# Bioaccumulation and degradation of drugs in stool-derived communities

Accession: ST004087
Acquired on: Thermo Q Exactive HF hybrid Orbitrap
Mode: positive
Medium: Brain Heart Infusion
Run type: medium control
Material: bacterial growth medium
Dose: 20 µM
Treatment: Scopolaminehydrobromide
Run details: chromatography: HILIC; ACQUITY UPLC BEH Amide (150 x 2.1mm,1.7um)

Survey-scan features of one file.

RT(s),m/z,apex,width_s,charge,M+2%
175,172.1081,5.6e5,2,-,-
175,390.9208,5.3e5,2,-,-
175,347.1562,5.3e5,5,-,-
175,143.6074,5.2e5,3,-,-
175,277.6563,5.0e5,2,-,-
175,349.1716,4.8e5,2,-,-
175,381.1508,4.4e5,2,-,-
175,197.0924,4.4e5,2,-,-
176,253.1297,3.5e6,2,1,-
176,136.5896,2.8e6,2,-,-
176,285.2036,2.2e6,2,-,-
176,313.1747,1.1e6,2,-,-
176,361.2083,9.4e5,5,-,-
176,435.1727,8.0e5,2,-,-
176,389.1668,5.1e5,3,-,-
176,395.2042,3.6e5,4,-,-
176,445.2773,3.4e5,4,-,-
176,272.1719,4.5e6,4,-,-
176,476.1993,3.7e6,2,1,-
176,234.1085,3.4e6,4,1,-
176,157.0744,3.4e6,2,-,-
176,364.0656,3.3e6,2,-,-
176,589.3099,1.8e6,2,2,-
176,83.0608,1.1e6,2,-,-
176,361.2198,1.1e6,2,-,-
176,95.0608,1.1e6,2,-,-
176,436.2404,9.4e5,2,-,-
176,152.0567,8.7e5,2,-,-
176,400.7189,8.5e5,2,-,-
176,93.0451,8.1e5,2,-,-
176,404.2508,7.5e5,3,-,-
176,481.1602,6.6e5,2,-,-
176,440.2384,5.8e5,2,-,-
176,334.1803,5.4e5,2,-,-
176,111.0556,4.5e5,3,-,-
176,342.1774,4.0e5,4,-,-
177,446.2611,3.3e6,2,1,-
177,261.1194,1.3e6,2,-,-
177,315.2028,1.2e6,4,-,-
177,193.0820,1.0e6,2,-,-
177,251.1918,1.0e6,2,-,-
177,408.2345,9.8e5,6,-,-
177,695.6732,8.2e5,3,3,-
177,174.4719,7.1e5,2,-,-
177,432.2446,6.6e5,6,-,-
177,207.6269,4.6e5,4,-,-
177,421.1861,4.2e5,2,-,-
177,597.3064,3.7e5,4,-,-
177,158.0926,3.3e6,2,-,-
177,457.2771,2.6e6,2,-,-
177,257.1974,2.0e6,2,-,-
177,400.2306,1.8e6,2,-,-
177,675.2836,1.7e6,2,1,-
177,260.1719,1.5e6,2,-,-
177,252.1344,1.4e6,2,-,-
177,582.3021,1.3e6,3,-,-
177,322.7082,1.2e6,3,-,-
177,315.7131,1.1e6,2,-,-
177,414.2463,9.9e5,3,-,-
177,181.1566,9.4e5,2,-,-
177,290.2077,7.1e5,3,-,-
177,533.2938,5.8e5,3,-,-
177,265.2390,5.3e5,4,-,-
177,517.2744,5.2e5,4,-,-
177,475.2880,5.0e5,4,-,-
177,675.3311,1.5e6,2,-,-
177,336.1404,1.5e6,3,-,-
177,258.1872,1.1e6,2,-,-
177,175.7696,7.0e5,2,-,-
177,329.1938,6.7e5,4,-,-
177,735.3744,6.4e5,2,-,-
177,275.1792,5.7e5,2,-,-
177,232.1657,4.2e5,2,-,-
178,263.0875,2.1e6,3,-,-
178,138.1366,2.0e6,2,-,-
178,101.1077,1.5e6,2,-,-
178,174.1351,1.2e6,2,-,-
178,92.1314,9.7e5,2,-,-
178,112.0872,9.4e5,3,-,-
178,147.6137,8.2e5,2,-,-
178,102.0917,8.2e5,2,-,-
178,503.2819,6.4e5,4,-,-
178,146.6140,6.0e5,2,-,-
178,431.2613,5.5e5,3,-,-
178,372.2243,2.5e6,2,-,-
178,317.1935,2.2e6,3,-,-
178,577.2467,1.9e6,2,-,-
178,360.2243,1.9e6,3,-,-
178,293.2184,1.7e6,2,-,-
178,669.3522,1.2e6,3,2,-
178,112.0759,1.1e6,2,-,-
178,313.1872,1.0e6,3,-,-
178,131.0836,7.9e5,2,-,-
178,611.3052,6.7e5,3,2,-
178,111.0919,6.1e5,2,-,-
178,241.1294,5.8e5,2,-,-
178,398.2403,5.1e5,2,-,-
178,85.0764,4.0e5,2,-,-
179,257.2336,4.0e6,2,-,-
179,430.2410,3.6e6,2,1,-
179,490.2147,3.3e6,2,1,-
179,396.2369,3.2e6,2,2,-
179,213.0983,3.2e6,4,-,-
179,247.6580,2.9e6,3,-,-
179,494.3088,2.7e6,3,1,-
179,191.0663,8.6e5,2,-,-
179,411.2170,7.6e5,2,-,-
179,477.7519,7.3e5,2,-,-
179,289.1871,3.3e6,2,-,-
179,70.0657,1.7e6,4,-,-
179,662.8229,1.6e6,3,2,-
179,533.2747,1.5e6,2,-,-
179,257.1791,1.0e6,3,-,-
179,487.2895,9.8e5,2,-,-
179,402.2342,9.4e5,2,-,-
179,493.1781,7.3e5,3,-,-
179,428.2165,7.2e5,2,-,-
179,390.2349,6.8e5,2,-,-
179,609.2996,5.6e5,2,-,-
179,99.0920,5.2e5,4,-,-
179,120.6074,5.0e5,2,-,-
179,213.1346,4.7e5,2,-,-
179,461.2717,4.6e5,3,-,-
179,328.1619,3.6e5,3,-,-
179,79.0217,4.0e6,5,-,-
179,391.1462,2.2e6,2,-,-
179,257.1246,2.1e6,4,-,-
179,391.2012,2.0e6,2,1,-
179,231.6228,9.9e5,2,-,-
179,347.2042,9.8e5,3,-,-
179,558.3248,9.2e5,2,-,-
179,219.1472,8.1e5,2,-,-
179,64.0327,6.6e5,2,-,-
179,113.0712,4.9e5,5,-,-
179,633.3457,4.9e5,2,-,-
179,64.0337,3.9e5,2,-,-
180,321.1406,3.3e6,2,-,-
180,208.6528,3.1e6,4,-,-
180,319.1977,2.7e6,2,-,-
180,318.1298,2.1e6,2,-,-
180,262.1036,1.7e6,3,-,-
180,657.3288,1.4e6,2,2,-
180,285.1195,1.4e6,3,-,-
180,219.1341,1.4e6,2,-,-
180,416.2257,1.2e6,2,-,-
180,260.0533,1.1e6,2,-,-
180,314.1461,1.0e6,2,-,-
180,447.2566,9.9e5,4,-,-
180,534.2526,8.2e5,2,-,-
180,695.3420,7.6e5,2,2,-
180,353.1754,4.6e5,2,-,-
180,318.1775,3.9e5,2,-,-
180,331.1980,3.9e5,2,-,-
180,384.2062,3.7e5,2,-,-
180,358.2089,3.7e5,3,-,-
180,64.0884,3.4e5,2,-,-
180,347.1930,3.3e6,2,1,-
180,319.1614,2.0e6,3,-,-
180,375.1988,1.9e6,2,-,-
180,388.2920,1.7e6,4,1,-
180,222.6558,1.5e6,4,-,-
180,473.2725,1.4e6,2,1,-
180,662.3183,1.1e6,2,-,-
180,489.2669,1.1e6,3,1,-
180,221.0769,1.1e6,2,-,-
180,578.7964,1.1e6,2,-,-
180,522.7643,1.1e6,2,2,-
180,226.0823,9.8e5,2,-,-
180,233.1246,8.6e5,4,-,-
180,225.6449,6.5e5,2,-,-
180,267.1566,6.3e5,2,-,-
180,376.1462,5.8e5,2,-,-
180,418.2296,5.6e5,3,-,-
180,458.2388,5.4e5,3,-,-
180,287.1484,4.9e5,2,-,-
180,457.7749,3.9e5,5,-,-
180,349.1357,3.4e5,2,-,-
180,214.1017,3.3e5,2,-,-
181,266.1789,2.7e6,2,2,-
181,194.6497,1.5e6,4,2,-
181,294.1482,1.4e6,2,-,-
181,523.7531,1.0e6,2,-,-
181,322.1543,7.1e5,2,-,-
181,349.2069,7.0e5,2,-,-
181,287.2443,5.7e5,3,-,-
181,548.2934,4.5e5,2,-,-
181,445.3138,4.5e5,4,-,-
181,520.2443,3.7e5,3,-,-
181,459.3293,3.6e5,3,-,-
181,431.2371,3.5e5,3,-,-
181,270.1198,3.0e6,2,1,-
181,333.1884,2.1e6,3,1,-
181,251.1666,1.9e6,3,-,-
181,338.5131,1.9e6,3,3,-
181,649.8196,1.9e6,3,2,-
181,467.7410,1.6e6,2,2,-
181,163.1078,1.2e6,2,-,-
181,416.2982,1.2e6,4,1,-
181,230.1683,9.2e5,2,-,-
181,279.6774,7.6e5,2,-,-
